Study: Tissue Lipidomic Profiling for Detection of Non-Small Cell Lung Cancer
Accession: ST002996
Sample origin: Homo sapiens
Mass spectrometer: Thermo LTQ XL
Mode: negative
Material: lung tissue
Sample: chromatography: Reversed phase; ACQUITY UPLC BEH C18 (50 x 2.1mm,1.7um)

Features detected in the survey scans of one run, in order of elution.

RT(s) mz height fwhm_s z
492 455.1022 4.0e5 17 -
492 686.5145 2.9e5 15 1
492 789.5859 2.7e5 8 -
492 864.6115 2.4e5 8 1
492 912.5976 1.5e5 13 -
492 909.6074 1.2e5 13 -
492 883.6281 1.0e5 21 -
492 660.5590 9.0e4 8 -
492 780.5572 8.9e4 15 -
492 170.0352 8.2e4 50 -
494 371.1368 1.0e6 21 1
494 898.6056 9.8e5 15 1
494 1058.6419 7.3e5 15 1
494 377.0859 7.0e5 17 1
494 404.1049 5.5e5 17 1
494 784.5115 2.9e5 15 1
494 712.5291 1.6e5 17 1
494 686.5731 8.7e4 11 -
494 148.0506 8.1e4 50 -
494 155.0352 7.6e4 38 -
496 1108.6571 1.1e6 17 1
496 840.6139 9.6e5 13 1
496 224.8033 1.8e5 17 -
496 904.5952 1.3e5 15 1
496 226.8010 1.1e5 29 -
498 766.5998 2.3e5 13 -
498 244.0674 1.6e5 19 -
498 716.4595 1.3e5 17 -
498 880.5316 1.0e5 15 1
498 134.8935 8.7e4 11 -
500 834.5276 6.9e5 17 1
500 866.6287 3.8e5 13 1
500 818.5935 2.7e5 17 -
500 924.6189 2.1e5 15 1
500 191.6367 2.1e5 16 -
500 701.5452 1.0e5 6 -
500 191.8875 1.0e5 13 -
500 303.2333 7.7e4 15 -
502 633.5589 8.2e5 10 1
502 758.5339 1.6e5 14 -
502 1084.6584 1.6e5 16 -
502 610.5431 1.6e5 15 1
502 307.0673 1.2e5 58 -
502 863.4797 1.2e5 8 -
502 767.4834 1.2e5 6 -
502 896.4990 1.1e5 13 -
502 278.0932 1.1e5 48 -
502 209.0463 9.2e4 54 -
502 279.0532 8.9e4 15 -
502 338.1978 7.8e4 11 -
502 723.4971 7.7e4 21 -
504 913.5824 8.7e5 8 1
504 586.4983 3.2e5 8 -
504 613.5175 2.5e5 10 -
504 664.5134 2.4e5 8 -
504 380.0886 2.3e5 10 -
504 326.0814 1.6e5 37 -
504 628.5534 1.1e5 8 -
504 235.9261 1.0e5 16 -
504 295.0130 8.5e4 128 -
506 231.9314 8.9e5 35 -
506 187.9412 6.6e5 33 -
506 382.0884 1.1e5 29 -
506 826.5628 8.0e4 25 -
508 390.8708 1.6e5 8 -
508 232.9315 1.3e5 12 -
508 702.5464 7.5e4 12 -
510 701.5119 3.7e5 18 -
510 856.5351 1.8e5 29 1
510 759.5209 1.7e5 12 -
510 933.4666 9.2e4 23 -
510 309.1742 9.0e4 35 -
510 889.4719 8.8e4 19 -
512 197.1381 5.3e5 20 -
512 197.3888 2.1e5 23 -
512 787.9398 1.8e5 10 1
512 978.6115 1.1e5 18 -
512 250.1450 1.1e5 152 -
514 788.4706 1.1e6 20 1
514 1130.6629 8.0e5 20 1
514 788.4854 7.0e5 23 -
514 880.6072 6.5e5 10 1
514 810.5269 6.0e5 31 1
514 788.4484 3.5e5 23 1
514 904.5153 1.7e5 16 -
514 788.4278 1.7e5 23 -
514 283.2645 1.3e5 23 -
514 152.9948 1.1e5 23 -
514 966.4242 9.2e4 14 -
516 1117.6668 7.7e5 13 1
516 790.5860 3.8e5 11 -
516 800.5614 1.5e5 9 -
516 888.4697 1.2e5 25 -
516 281.2488 7.6e4 44 -
518 957.6300 5.3e5 17 1
518 872.4991 1.3e5 31 -
518 291.0415 1.1e5 319 -
518 281.9910 1.1e5 86 -
518 829.6449 9.4e4 8 -
520 789.6125 5.2e5 19 -
520 813.5296 3.0e5 13 -
520 970.6230 8.9e4 25 -
523 381.0847 8.0e5 17 -
523 769.5590 7.0e5 15 1
523 712.5288 3.7e5 13 1
523 788.6087 2.9e5 11 -
523 622.5429 2.1e5 13 1
523 818.5349 2.1e5 13 1
523 265.1481 1.7e5 48 -
523 702.5171 1.2e5 23 -
523 187.6377 1.0e5 8 -
525 325.0779 1.1e6 39 -
525 1092.6614 3.8e5 13 1
525 686.5740 3.3e5 11 1
525 815.6011 2.3e5 11 -
525 784.9590 1.6e5 19 2
525 325.1846 1.5e5 35 -
525 117.0180 1.3e5 23 -
525 147.0288 9.5e4 33 -
527 932.6242 7.0e5 13 1
527 841.6443 2.9e5 13 1
527 154.9976 2.3e5 23 -
527 217.0151 1.1e5 31 -
527 311.1691 1.0e5 48 -
527 185.6365 9.9e4 8 -
529 129.0181 6.9e5 23 1
529 111.0074 6.0e5 25 -
529 912.5987 3.6e5 13 1
529 862.5836 3.0e5 11 -
529 265.0567 2.9e5 23 -
529 724.5295 2.9e5 15 1
529 882.6239 2.4e5 17 1
529 868.6063 2.2e5 11 -
529 279.0530 1.3e5 17 -
529 351.0744 8.5e4 19 -
529 958.5200 7.9e4 10 2
529 891.5931 7.6e4 11 -
531 924.6199 9.9e5 11 1
531 1084.6571 4.8e5 15 1
531 249.9782 2.4e5 15 -
531 780.5585 2.3e5 13 1
531 959.6439 1.6e5 11 1
531 323.0796 8.1e4 17 -
533 279.0894 6.4e5 15 -
533 832.5696 2.2e5 13 1
533 801.5659 2.0e5 13 -
533 278.0931 1.9e5 15 -
533 730.5764 1.7e5 13 -
533 704.5610 1.5e5 13 -
533 908.6406 1.2e5 13 1
533 882.5872 1.1e5 8 -
533 249.0787 9.6e4 13 -
535 873.6715 8.0e5 13 1
535 858.5830 3.2e5 15 1
535 133.0131 1.4e5 17 -
537 866.6292 3.8e5 13 1
537 899.6034 1.4e5 13 1
539 762.5451 4.1e5 13 1
539 730.5401 1.8e5 13 -
539 935.6455 1.4e5 13 -
539 908.6009 1.2e5 11 1
539 148.0506 8.2e4 38 -
542 814.5986 5.2e5 13 1
542 820.5436 1.2e5 32 1
542 146.0349 1.2e5 31 -
542 1096.6842 8.5e4 11 -
544 778.5724 1.1e6 25 1
544 128.0090 5.2e5 36 -
544 271.1037 1.3e5 21 -
544 251.0352 1.3e5 19 -
544 855.6613 1.3e5 15 1
544 1120.6901 8.9e4 23 1
546 248.9604 2.2e5 17 -
546 470.1267 1.9e5 15 -
546 531.1742 1.5e5 17 -
546 109.0394 1.5e5 30 -
546 469.0216 1.5e5 13 -
546 547.1467 1.5e5 15 -
546 170.8325 1.2e5 8 -
546 426.1260 8.9e4 17 -
546 299.9194 8.6e4 32 -
546 256.9553 8.3e4 15 -
548 146.0237 6.0e5 27 -
548 219.0453 5.8e5 34 1
548 244.0674 2.5e5 36 -
548 1134.6739 2.4e5 13 1
548 892.6449 2.2e5 11 1
548 738.5454 2.1e5 12 1
548 137.0233 2.0e5 189 -
548 871.6566 1.8e5 17 1
548 860.5435 1.2e5 11 1
550 1016.6312 2.7e5 13 1
550 836.5429 8.3e4 19 1
552 844.6085 4.4e5 13 1
552 856.5962 2.8e5 17 1
552 224.8033 2.7e5 17 -
552 339.2003 1.9e5 27 -
552 1110.6735 1.7e5 19 1
552 974.6366 1.4e5 15 1
552 594.5480 1.3e5 13 -
552 886.5213 8.7e4 15 -
556 132.8667 5.6e5 36 -
556 136.8621 1.8e5 21 -
556 615.5322 8.3e4 11 -
558 818.5332 6.0e5 23 1
558 598.5427 5.1e5 13 1
558 666.5292 2.7e5 13 -
558 950.6380 2.7e5 15 1
558 880.5014 1.1e5 21 1
558 458.4222 8.6e4 23 -
561 750.6026 5.0e5 11 1
561 864.5369 2.6e5 15 1
561 751.1121 1.0e5 15 -
561 926.4261 9.9e4 13 -
561 103.6247 9.2e4 15 -
561 369.1214 8.3e4 25 -
561 381.0851 8.2e4 13 -
561 922.4265 7.8e4 8 -
563 187.6379 3.0e5 15 -
563 850.4721 2.7e5 11 -
563 958.6426 2.6e5 19 1
563 187.8885 1.4e5 17 -
563 103.6268 1.3e5 17 -
563 902.6127 1.2e5 11 -
563 813.5419 1.1e5 19 -
563 928.4272 9.0e4 17 -
563 749.9947 9.0e4 15 -
563 925.4257 8.9e4 11 -
563 763.5248 7.9e4 13 -
563 279.0531 7.8e4 19 -
563 712.5908 7.7e4 13 -
563 303.2333 7.7e4 21 -
565 370.1405 6.0e5 53 -
565 146.0237 5.9e5 13 -
565 750.4555 2.8e5 15 1
565 175.1337 1.9e5 13 -
565 814.5218 1.9e5 13 1
565 171.0192 1.0e5 286 -
565 175.3846 9.0e4 11 -
565 878.4133 8.7e4 19 -
565 115.0388 8.2e4 58 -
565 868.5989 7.9e4 25 -
567 816.6132 7.0e5 15 1
567 367.2646 1.8e5 38 1
567 891.6805 1.7e5 15 1
567 800.4543 1.5e5 15 1
567 681.5127 1.1e5 15 -
567 235.0628 1.0e5 23 -
567 281.2488 9.1e4 15 -
569 768.5179 4.4e5 19 1
569 764.5614 3.8e5 15 1
569 780.5542 3.6e5 11 1
571 908.6248 9.7e5 13 1
571 830.4880 8.4e4 19 -
573 146.0237 5.6e5 8 -
573 803.5810 4.0e5 15 1
573 794.5331 3.5e5 13 1
573 820.5874 2.3e5 13 1
573 226.8010 1.7e5 17 -
573 1124.7334 1.1e5 8 -
573 707.5293 1.1e5 8 -
573 150.0081 1.0e5 11 -
573 163.9073 8.3e4 30 -
573 423.3277 8.0e4 94 -
575 313.0788 7.7e5 13 -
575 149.0086 6.8e5 13 -
575 676.5296 3.9e5 13 1
575 224.0272 3.2e5 13 -
575 240.0584 2.4e5 13 -
575 241.0564 2.2e5 11 -
575 166.0396 1.8e5 13 -
575 314.0780 1.8e5 13 -
575 297.0474 1.8e5 13 -
575 123.0075 1.3e5 174 -
575 1118.2636 1.2e5 8 -
575 1091.2436 1.1e5 11 -
575 387.0975 1.1e5 11 -
575 315.0755 8.8e4 13 -
575 1089.2444 8.2e4 8 1
575 775.5160 8.2e4 8 -
577 126.9038 3.8e5 53 -
577 158.9745 3.0e5 17 -
577 1045.6611 1.7e5 25 -
577 134.8935 1.5e5 25 -
577 469.0216 1.4e5 11 -
577 115.9194 1.3e5 21 -
577 870.6690 1.2e5 9 -
577 1168.2659 1.1e5 11 -
577 868.6454 1.1e5 11 1
577 1116.2636 1.0e5 8 1
577 840.6148 8.9e4 13 -
577 1168.7794 7.7e4 23 -
580 1176.7649 2.6e5 13 1
580 692.4487 2.6e5 13 1
580 470.1268 1.1e5 15 -
580 897.6334 1.1e5 11 -
580 864.5780 1.1e5 13 -
580 796.9593 9.8e4 8 2
580 809.9465 9.5e4 13 2
580 1170.2554 7.6e4 17 -
582 892.6089 4.4e5 13 1
582 564.5360 3.9e5 11 1
582 1095.6812 2.4e5 13 1
582 654.5696 1.7e5 11 1
582 724.5203 1.5e5 11 1
582 154.9976 1.1e5 32 -
582 649.5534 1.0e5 15 1
582 958.5169 9.6e4 8 2
584 1156.7499 1.8e5 11 2
584 547.1470 1.2e5 19 -
584 693.5536 9.1e4 13 -
584 988.6730 7.7e4 11 -
584 688.5901 7.7e4 11 -
586 874.5802 4.7e5 13 1
586 934.6409 4.1e5 15 1
586 779.5800 4.0e5 13 1
586 132.8666 3.1e5 9 -
586 796.5638 2.4e5 8 1
586 828.5766 1.9e5 17 1
586 746.5705 1.5e5 15 1
586 1148.7088 1.0e5 13 -
588 729.5616 4.3e5 15 -
588 841.5803 2.9e5 38 -
588 871.6178 2.1e5 17 1
588 1144.2454 1.2e5 9 -
590 762.9452 7.2e5 15 2
590 793.6009 1.6e5 11 -
590 1142.7626 8.9e4 8 -
592 743.6064 2.3e5 17 1
592 141.0197 1.1e5 26 -
594 756.5523 2.1e5 11 1
594 946.6390 2.0e5 16 1
596 626.5291 8.5e5 15 -
596 653.5485 8.2e5 17 1
596 866.5924 5.4e5 14 1
596 628.5259 3.0e5 9 -
596 772.5865 2.8e5 13 1
596 849.5965 1.5e5 18 1
596 820.5875 1.4e5 18 1
596 832.6773 9.3e4 12 -
596 915.6201 8.9e4 19 -
599 249.9781 7.0e5 8 -
599 900.5955 5.8e5 17 1
599 132.8667 4.6e5 10 -
599 923.6488 4.4e5 21 1
599 822.5797 3.3e5 14 1
599 190.9279 2.3e5 14 -
599 235.0628 2.1e5 13 -
599 210.8836 1.4e5 15 -
599 855.5754 1.3e5 10 -
599 675.5686 1.3e5 12 -
599 208.1538 1.1e5 13 -
599 818.5714 7.8e4 12 -
601 128.0090 7.0e5 26 -
601 652.5450 4.4e5 15 -
601 795.6392 3.8e5 14 1
601 882.6242 2.3e5 11 1
601 872.6518 1.3e5 15 1
601 962.6784 1.3e5 10 -
601 862.5600 8.4e4 17 1
602 774.5661 8.2e5 12 1
602 845.6328 2.1e5 18 1
603 906.6094 3.1e5 12 1
603 183.0750 1.7e5 27 -
604 768.5560 7.8e5 11 1
604 251.0352 2.4e5 48 -
604 769.6200 1.3e5 12 -
604 181.0626 8.5e4 18 -
604 688.5295 8.1e4 14 1
605 950.6345 1.3e5 7 1
605 340.1300 1.2e5 51 -
605 266.0883 1.1e5 58 -
605 960.6524 8.3e4 24 -
605 228.0804 8.3e4 15 -
606 714.5455 1.0e6 15 1
606 679.5640 9.5e5 13 1
606 128.0090 7.0e5 32 -
606 729.5430 2.3e5 8 -
606 1136.6886 2.2e5 14 1
606 896.6249 1.9e5 8 -
606 842.6299 1.2e5 15 -
608 1014.7141 3.8e5 10 1
609 897.6311 2.4e5 14 1
609 1056.6623 1.9e5 9 1
609 642.5832 8.4e4 10 -
609 876.5971 8.0e4 8 -
610 819.6165 7.8e4 12 -
610 727.6002 7.6e4 12 -
611 881.6769 4.3e5 25 1
611 470.1268 2.9e5 26 -
611 271.1038 1.6e5 39 -
611 770.4969 1.2e5 10 1
612 728.5612 7.9e5 12 1
612 885.6433 1.7e5 19 -
612 762.5879 1.6e5 12 1
612 145.0497 8.7e4 58 -
613 958.6410 2.6e5 13 1
613 904.6210 1.7e5 12 1
613 1070.6768 1.1e5 14 1
615 1118.6784 6.6e5 13 1
